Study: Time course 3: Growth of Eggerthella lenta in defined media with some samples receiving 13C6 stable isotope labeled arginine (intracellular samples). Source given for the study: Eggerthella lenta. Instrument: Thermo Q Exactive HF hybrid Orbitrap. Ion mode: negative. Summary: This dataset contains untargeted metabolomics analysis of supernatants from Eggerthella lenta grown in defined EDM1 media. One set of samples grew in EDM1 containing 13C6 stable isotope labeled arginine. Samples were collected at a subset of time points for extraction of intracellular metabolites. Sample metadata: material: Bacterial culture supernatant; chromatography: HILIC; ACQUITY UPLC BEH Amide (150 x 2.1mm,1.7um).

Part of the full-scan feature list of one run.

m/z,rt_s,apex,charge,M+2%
190.8795,73,6.0e4,-,-
214.8924,73,3.1e4,-,-
206.9218,73,2.6e4,-,-
384.8469,73,1.8e4,-,-
113.0244,73,1.7e4,-,-
116.9051,73,1.7e4,-,-
251.0595,73,1.6e4,-,-
201.9327,73,1.5e4,-,-
125.0356,73,1.3e4,-,-
165.9091,73,1.2e4,-,-
169.8876,73,1.1e4,-,-
191.9285,74,7.3e4,-,-
60.4751,74,7.2e4,-,-
293.1759,74,6.4e4,-,-
205.9234,74,6.1e4,-,-
60.4761,74,6.0e4,-,-
123.9020,74,5.3e4,-,-
187.9290,74,5.0e4,-,-
334.8638,74,4.5e4,-,-
192.9329,74,3.9e4,-,-
212.0868,74,3.5e4,-,-
190.9387,74,3.4e4,-,-
194.9057,74,3.4e4,-,-
95.0252,74,2.6e4,-,-
235.9086,74,2.3e4,-,-
257.9011,74,2.1e4,-,-
274.8592,74,2.1e4,-,-
141.9856,74,1.9e4,-,-
285.9002,74,1.9e4,-,-
110.9339,74,1.9e4,-,-
182.9887,74,1.7e4,-,-
138.9069,74,1.7e4,-,-
344.8648,74,1.7e4,-,-
342.8533,74,1.5e4,-,-
92.9200,74,1.4e4,-,-
119.9389,74,1.4e4,-,-
136.8946,74,1.3e4,-,-
273.8838,74,1.2e4,-,-
100.9051,74,1.2e4,-,-
118.9327,74,1.2e4,-,-
161.0567,74,1.1e4,-,-
193.9323,74,1.1e4,-,-
303.8617,74,1.1e4,-,-
174.9561,75,6.8e4,-,-
149.9129,75,6.4e4,-,-
233.9360,75,6.1e4,-,-
114.9341,75,5.8e4,-,-
321.8722,75,5.4e4,-,-
190.8821,75,4.9e4,-,-
146.9725,75,4.8e4,-,-
403.8318,75,4.2e4,-,-
63.9926,75,3.8e4,-,-
100.9534,75,3.5e4,-,-
102.9336,75,3.3e4,-,-
264.9475,75,3.1e4,-,-
335.8620,75,2.9e4,-,-
212.0846,75,2.8e4,-,-
148.9428,75,2.8e4,-,-
357.8267,75,2.5e4,-,-
143.9390,75,2.4e4,-,-
364.8743,75,2.3e4,-,-
493.8197,75,2.1e4,-,-
62.9853,75,2.0e4,-,-
212.9161,75,1.9e4,-,-
238.9158,75,1.9e4,-,-
116.9516,75,1.9e4,-,-
356.1716,75,1.8e4,-,-
224.9024,75,1.7e4,-,-
103.9493,75,1.6e4,-,-
161.9336,75,1.6e4,-,-
347.8723,75,1.6e4,-,-
218.9637,75,1.5e4,-,-
358.8267,75,1.5e4,-,-
63.9624,75,1.5e4,-,-
294.8306,75,1.4e4,-,-
122.9755,75,1.4e4,-,-
187.9363,75,1.4e4,-,-
161.9256,75,1.4e4,-,-
405.8320,75,1.3e4,-,-
124.9840,75,1.2e4,-,-
421.7967,75,1.2e4,-,-
291.1606,75,9.9e3,-,-
102.9296,75,8.2e3,-,-
165.0225,75,8.5e4,-,-
203.9367,75,5.9e4,-,-
94.9807,75,2.5e4,-,-
65.0145,75,1.7e4,-,-
218.8816,75,1.6e4,-,-
276.0177,75,1.5e4,-,-
91.0302,75,1.3e4,-,-
119.0170,75,8.9e3,-,-
212.1338,76,4.9e4,-,-
165.0750,76,1.5e4,-,-
205.8856,76,1.3e4,-,-
212.0208,77,4.1e4,-,-
112.0516,77,1.3e4,-,-
354.0317,77,1.3e4,-,-
242.8877,78,3.1e4,-,-
243.9708,78,8.1e3,-,-
115.8979,78,7.8e3,-,-
215.8686,79,6.2e4,-,-
91.0202,79,5.4e4,-,-
161.0456,79,1.7e4,-,-
269.9067,79,1.6e4,-,-
117.9191,79,1.4e4,-,-
192.8903,79,8.8e3,-,-
229.9011,79,8.8e3,-,-
190.9789,80,3.7e4,-,-
214.9402,80,3.0e4,-,-
231.9986,80,2.9e4,-,-
227.8946,80,2.4e4,-,-
106.0100,80,1.8e4,-,-
209.8339,80,1.1e4,-,-
235.9329,80,1.1e4,-,-
249.8490,80,1.0e4,-,-
305.1721,80,5.2e4,-,-
250.9202,80,1.4e4,-,-
267.8481,81,4.2e4,-,-
356.8292,81,2.6e4,-,-
263.8896,81,1.8e4,-,-
98.9392,81,1.7e4,-,-
146.9452,81,1.6e4,-,-
203.8880,81,1.5e4,-,-
142.9290,81,1.5e4,-,-
294.8307,81,1.4e4,-,-
230.7666,81,1.4e4,-,-
106.9865,81,1.3e4,-,-
195.8110,81,1.3e4,-,-
187.8563,81,1.2e4,-,-
187.9365,81,1.1e4,-,-
156.0303,81,1.1e4,-,-
165.8945,81,1.0e4,-,-
118.0047,81,9.4e3,-,-
119.9075,81,9.3e3,-,-
132.8398,81,8.2e3,-,-
225.8974,82,4.9e4,-,-
146.9059,82,3.7e4,-,-
231.8659,82,2.8e4,-,-
484.7913,82,2.1e4,-,-
102.9328,82,1.5e4,-,-
234.8560,82,1.3e4,-,-
100.9050,82,1.3e4,-,-
127.8703,82,1.2e4,-,-
352.8815,82,1.1e4,-,-
116.9959,82,9.9e3,-,-
404.8466,82,9.8e3,-,-
342.8361,82,9.7e3,-,-
164.0354,82,8.9e3,-,-
321.9037,82,8.8e3,-,-
299.8663,82,8.4e3,-,-
145.9267,82,7.9e3,-,-
241.9716,83,2.5e4,-,-
285.9005,83,7.8e3,-,-
206.1550,83,9.7e3,-,-
136.8943,83,8.6e3,-,-
217.8655,84,4.3e4,-,-
146.9415,84,2.9e4,-,-
113.0086,84,2.0e4,-,-
207.0511,84,1.6e4,-,-
116.0124,84,7.4e3,-,-
125.8731,85,1.8e4,-,-
136.0404,85,1.1e4,-,-
378.8116,85,7.4e3,-,-
355.8210,85,9.9e3,-,-
108.0455,85,9.9e3,-,-
493.8198,86,1.1e4,-,-
186.8880,86,7.0e3,-,-
134.0142,87,9.1e3,-,-
417.8548,88,1.7e4,-,-
244.8846,88,1.2e4,-,-
162.0559,88,9.3e3,-,-
96.9602,88,5.1e4,-,-
61.9971,88,5.1e4,-,-
190.9764,88,4.1e4,-,-
241.9685,88,3.9e4,-,-
214.9376,88,3.5e4,-,-
146.9706,88,3.2e4,-,-
102.9335,88,1.7e4,-,-
133.0507,88,1.7e4,-,-
319.8890,88,1.2e4,-,-
200.0930,88,1.2e4,-,-
210.8675,88,9.2e3,-,-
103.9201,89,7.7e4,-,-
200.1293,89,6.8e4,-,-
231.9949,89,2.6e4,-,-
113.0074,89,2.5e4,-,-
172.8679,89,2.0e4,-,-
231.9454,89,1.6e4,-,-
158.0459,89,1.3e4,-,-
300.9200,89,1.1e4,-,-
296.8919,89,1.1e4,-,-
186.0772,89,9.6e3,-,-
146.0248,89,8.8e3,-,-
189.8892,90,1.2e4,-,-
118.0047,90,8.8e3,-,-
112.9645,90,2.8e4,-,-
210.8842,90,1.4e4,-,-
387.8431,90,1.4e4,-,-
143.9520,90,1.2e4,-,-
112.0040,90,1.2e4,-,-
188.9042,90,1.2e4,-,-
105.9701,90,1.2e4,-,-
439.8079,90,9.5e3,-,-
193.9324,90,9.4e3,-,-
116.9969,90,8.0e3,-,-
61.9797,91,5.1e4,-,-
90.9885,91,4.8e4,-,-
190.8821,91,4.2e4,-,-
241.8328,91,3.5e4,-,-
214.8246,91,3.5e4,-,-
146.9073,91,3.3e4,-,-
212.0209,91,2.9e4,-,-
231.8699,91,2.5e4,-,-
61.9905,91,1.8e4,-,-
216.8206,91,1.2e4,-,-
438.7874,91,1.1e4,-,-
326.8468,91,1.1e4,-,-
125.0356,91,9.8e3,-,-
352.8815,91,7.1e3,-,-
91.0003,92,2.1e4,-,-
486.7668,92,1.8e4,-,-
172.9579,92,1.2e4,-,-
218.8817,92,1.1e4,-,-
91.0302,92,1.1e4,-,-
150.0019,92,1.0e4,-,-
238.8583,92,1.0e4,-,-
199.8050,92,9.5e3,-,-
114.9899,92,7.8e3,-,-
189.9404,93,1.4e4,-,-
128.8781,93,1.2e4,-,-
352.8534,93,1.2e4,-,-
271.9216,93,1.2e4,-,-
434.8448,93,1.1e4,-,-
337.8437,93,8.2e3,-,-
294.8673,93,8.2e3,-,-
173.0820,94,5.9e4,-,-
229.8743,94,3.3e4,-,-
190.9188,94,2.5e4,-,-
241.8845,94,2.1e4,-,-
187.8138,94,1.4e4,-,-
388.8765,94,1.2e4,-,-
194.9058,94,1.0e4,-,-
108.0455,94,7.0e3,-,-
367.8584,95,2.1e4,-,-
277.8768,95,1.6e4,-,-
157.8720,95,1.2e4,-,-
187.9469,95,1.1e4,-,-
231.9181,95,1.9e4,-,-
106.0094,95,1.2e4,-,-
320.8645,95,1.1e4,-,-
115.0149,95,9.7e3,-,-
223.9004,95,8.7e3,-,-
92.0255,95,7.8e3,-,-
71.0139,96,1.8e4,-,-
343.8203,97,1.8e4,-,-
297.8273,97,1.7e4,-,-
390.8380,97,1.5e4,-,-
338.8412,97,1.0e4,-,-
193.9323,97,9.7e3,-,-
209.8339,97,9.4e3,-,-
116.9053,97,8.1e3,-,-
84.9512,98,5.1e4,-,-
167.9318,98,1.9e4,-,-
169.9289,98,1.0e4,-,-
91.0071,98,1.9e4,-,-
146.9454,98,1.5e4,-,-
357.8453,98,1.2e4,-,-
215.0100,98,1.0e4,-,-
78.9860,98,8.9e3,-,-
158.8468,98,7.5e3,-,-
115.0765,99,7.5e4,-,-
159.0663,99,6.4e4,-,-
148.9390,99,2.5e4,-,-
404.8467,99,1.7e4,-,-
201.9326,99,1.1e4,-,-
474.7625,99,9.4e3,-,-
467.8030,100,1.7e4,-,-
214.8895,100,1.4e4,-,-
116.0329,100,1.2e4,-,-
352.8530,100,1.2e4,-,-
187.9367,100,1.0e4,-,-
195.8110,100,9.8e3,-,-
326.8469,100,9.5e3,-,-
305.8609,100,9.1e3,-,-
171.0776,100,8.8e3,-,-
358.8464,100,8.6e3,-,-
113.0244,100,1.3e4,-,-
218.8817,100,1.2e4,-,-
235.9086,100,1.2e4,-,-
260.9165,100,1.1e4,-,-
186.0771,100,7.8e3,-,-
115.0037,101,4.4e4,-,-
145.8622,101,1.3e4,-,-
130.0591,101,8.6e3,-,-
60.9759,101,6.9e3,-,-
175.9813,102,1.2e4,-,-
319.8891,102,1.0e4,-,-
503.7569,102,9.7e3,-,-
231.9988,103,2.6e4,-,-
223.9121,103,2.0e4,-,-
264.9457,103,1.9e4,-,-
122.0329,103,1.6e4,-,-
134.8947,103,1.4e4,-,-
405.8320,103,1.1e4,-,-
188.9041,103,1.1e4,-,-
118.0047,103,1.0e4,-,-
116.0586,103,9.2e3,-,-
139.8727,103,8.1e3,-,-
499.7805,103,1.2e4,-,-
327.8594,103,9.9e3,-,-
291.2002,103,8.9e3,-,-
168.9895,104,1.3e4,-,-
63.9624,104,8.8e3,-,-
288.9128,105,9.3e3,-,-
234.9346,105,7.1e3,-,-
93.0458,106,2.9e4,-,-
146.9415,106,2.5e4,-,-
126.8810,106,1.8e4,-,-
112.9905,107,8.2e3,-,-
164.8361,108,3.4e4,-,-
173.0820,108,2.8e4,-,-
102.9336,108,1.6e4,-,-
189.8102,108,1.2e4,-,-
165.9292,108,1.1e4,-,-
193.9269,108,1.1e4,-,-
249.8921,108,9.5e3,-,-
150.0019,108,9.3e3,-,-
201.9325,108,9.2e3,-,-
187.9365,108,8.7e3,-,-
241.9705,108,3.4e4,-,-
103.0401,108,2.7e4,-,-
351.8678,108,2.4e4,-,-
498.7845,108,1.8e4,-,-
521.8149,108,7.9e3,-,-
385.8335,109,9.2e3,-,-
214.8923,110,2.2e4,-,-
330.8074,110,1.2e4,-,-
260.9161,110,9.0e3,-,-
340.8362,110,3.7e4,-,-
164.0354,110,1.2e4,-,-
134.0143,110,9.5e3,-,-
321.9041,110,8.5e3,-,-
216.8835,111,2.7e4,-,-
145.0700,111,1.5e4,-,-
156.0302,111,1.4e4,-,-
125.8991,111,9.6e3,-,-
189.9458,111,9.0e3,-,-
206.1552,111,8.8e3,-,-
115.0150,111,8.5e3,-,-
342.8356,111,8.2e3,-,-
154.0509,111,7.5e3,-,-
230.7664,111,7.3e3,-,-
146.9716,112,3.2e4,-,-
488.7667,112,1.2e4,-,-
192.8903,112,8.6e3,-,-
132.8959,112,7.6e3,-,-
319.8889,112,7.0e3,-,-
190.9764,113,4.1e4,-,-
214.9372,113,3.6e4,-,-
214.8895,113,1.9e4,-,-
100.9050,113,1.5e4,-,-
235.9330,113,1.3e4,-,-
196.9267,113,1.1e4,-,-
106.0095,113,1.0e4,-,-
100.0405,113,9.9e3,-,-
149.9369,113,9.8e3,-,-
434.8448,113,9.2e3,-,-
223.9003,113,8.7e3,-,-
170.8709,113,2.8e4,-,-
190.9386,113,2.5e4,-,-
325.8625,113,2.5e4,-,-
237.9305,113,1.2e4,-,-
187.9469,113,1.0e4,-,-
351.8544,113,1.0e4,-,-
393.8029,113,9.2e3,-,-
176.0388,113,9.1e3,-,-
189.8891,113,7.6e3,-,-
329.8100,113,7.2e3,-,-
60.9756,113,7.1e3,-,-
296.8923,114,1.0e4,-,-
358.8462,114,1.0e4,-,-
281.9499,114,1.0e4,-,-
305.8607,114,9.9e3,-,-
130.0591,114,9.3e3,-,-
407.8265,114,8.8e3,-,-
172.9579,114,8.8e3,-,-
127.8703,114,7.4e3,-,-
271.9212,115,9.7e3,-,-
326.8468,115,8.2e3,-,-
102.9334,116,1.6e4,-,-
236.9008,116,1.0e4,-,-
184.9023,117,1.1e4,-,-
118.9266,117,1.0e4,-,-
421.8367,117,9.4e3,-,-
462.8014,117,7.7e3,-,-
507.7984,117,6.9e3,-,-
128.9596,118,2.9e4,-,-
190.9388,118,2.3e4,-,-
212.0872,118,1.6e4,-,-
238.8584,118,9.8e3,-,-
